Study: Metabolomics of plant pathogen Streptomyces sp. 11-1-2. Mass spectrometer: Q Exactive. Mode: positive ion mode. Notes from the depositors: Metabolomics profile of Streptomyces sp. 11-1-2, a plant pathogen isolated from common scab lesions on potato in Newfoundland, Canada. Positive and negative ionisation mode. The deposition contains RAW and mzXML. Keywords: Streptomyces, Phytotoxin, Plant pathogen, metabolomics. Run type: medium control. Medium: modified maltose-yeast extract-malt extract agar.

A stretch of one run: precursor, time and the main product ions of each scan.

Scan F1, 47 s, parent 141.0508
| m/e | Height |
| ---: | ---: |
| 119.019 | 1000 |
| 101.026 | 611 |
| 137.030 | 422 |
| 119.036 | 418 |
| 100.025 | 153 |
| 113.964 | 135 |
| 131.974 | 123 |
| 72.938 | 100 |
| 101.009 | 98 |
| 118.035 | 93 |
| 90.948 | 67 |
| 114.040 | 60 |
| 132.051 | 50 |
| 83.015 | 41 |

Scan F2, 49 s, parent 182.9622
| m/e | Height |
| ---: | ---: |
| 134.999 | 1000 |
| 162.994 | 934 |
| 153.009 | 627 |
| 172.978 | 116 |
| 144.983 | 89 |
| 116.988 | 81 |
| 105.004 | 45 |
| 158.015 | 21 |

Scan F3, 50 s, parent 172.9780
| m/e | Height |
| ---: | ---: |
| 162.994 | 1000 |
| 134.999 | 385 |
| 153.010 | 260 |
| 172.978 | 113 |
| 105.004 | 73 |
| 144.983 | 69 |
| 145.034 | 47 |
| 131.019 | 33 |
| 116.989 | 31 |
| 155.019 | 28 |
| 123.014 | 22 |
| 163.046 | 22 |

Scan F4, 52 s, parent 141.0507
| m/e | Height |
| ---: | ---: |
| 102.022 | 1000 |
| 120.033 | 599 |
| 120.020 | 322 |
| 133.035 | 238 |
| 119.019 | 159 |
| 138.031 | 148 |
| 84.012 | 71 |
| 115.024 | 50 |
| 137.030 | 43 |
| 125.038 | 37 |
| 100.025 | 36 |
| 97.076 | 30 |
| 101.026 | 26 |
| 118.035 | 25 |

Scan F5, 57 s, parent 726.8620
| m/e | Height |
| ---: | ---: |
| 90.977 | 1000 |
| 272.944 | 507 |
| 226.951 | 409 |
| 158.964 | 266 |
| 204.957 | 201 |
| 122.925 | 116 |
| 340.932 | 106 |
| 242.926 | 93 |
| 106.951 | 76 |
| 174.938 | 35 |
| 408.921 | 35 |
| 258.900 | 33 |
| 318.937 | 28 |
| 386.925 | 26 |

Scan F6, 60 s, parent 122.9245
| m/e | Height |
| ---: | ---: |
| 100.025 | 1000 |
| 118.035 | 391 |
| 82.014 | 152 |
| 105.004 | 50 |
| 122.925 | 33 |
| 80.050 | 21 |

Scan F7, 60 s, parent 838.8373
| m/e | Height |
| ---: | ---: |
| 226.951 | 1000 |
| 90.977 | 842 |
| 158.964 | 669 |
| 362.926 | 330 |
| 430.914 | 277 |
| 294.939 | 61 |
| 498.902 | 34 |

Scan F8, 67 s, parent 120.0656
| m/e | Height |
| ---: | ---: |
| 74.061 | 1000 |
| 102.055 | 254 |
| 84.045 | 44 |

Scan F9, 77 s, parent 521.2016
| m/e | Height |
| ---: | ---: |
| 312.130 | 1000 |
| 136.062 | 641 |
| 280.104 | 161 |
| 210.079 | 60 |
| 294.119 | 28 |

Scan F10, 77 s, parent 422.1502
| m/e | Height |
| ---: | ---: |
| 211.083 | 1000 |
| 210.080 | 972 |
| 212.074 | 835 |
| 213.078 | 739 |
| 181.108 | 122 |
| 213.123 | 95 |
| 70.066 | 71 |
| 88.076 | 70 |
| 123.011 | 43 |
| 125.007 | 39 |
| 139.098 | 26 |
| 89.079 | 25 |

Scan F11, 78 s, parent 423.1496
| m/e | Height |
| ---: | ---: |
| 212.074 | 1000 |
| 210.080 | 326 |
| 214.079 | 216 |
| 211.083 | 154 |
| 213.078 | 132 |
| 88.076 | 54 |
| 125.007 | 35 |
| 70.066 | 34 |

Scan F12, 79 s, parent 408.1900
| m/e | Height |
| ---: | ---: |
| 210.080 | 1000 |
| 284.010 | 378 |
| 181.108 | 312 |
| 182.112 | 279 |
| 139.098 | 104 |
| 211.083 | 94 |
| 326.021 | 79 |
| 200.123 | 70 |
| 265.999 | 66 |
| 199.119 | 65 |
| 285.010 | 62 |
| 200.101 | 46 |
| 140.102 | 46 |
| 282.009 | 41 |
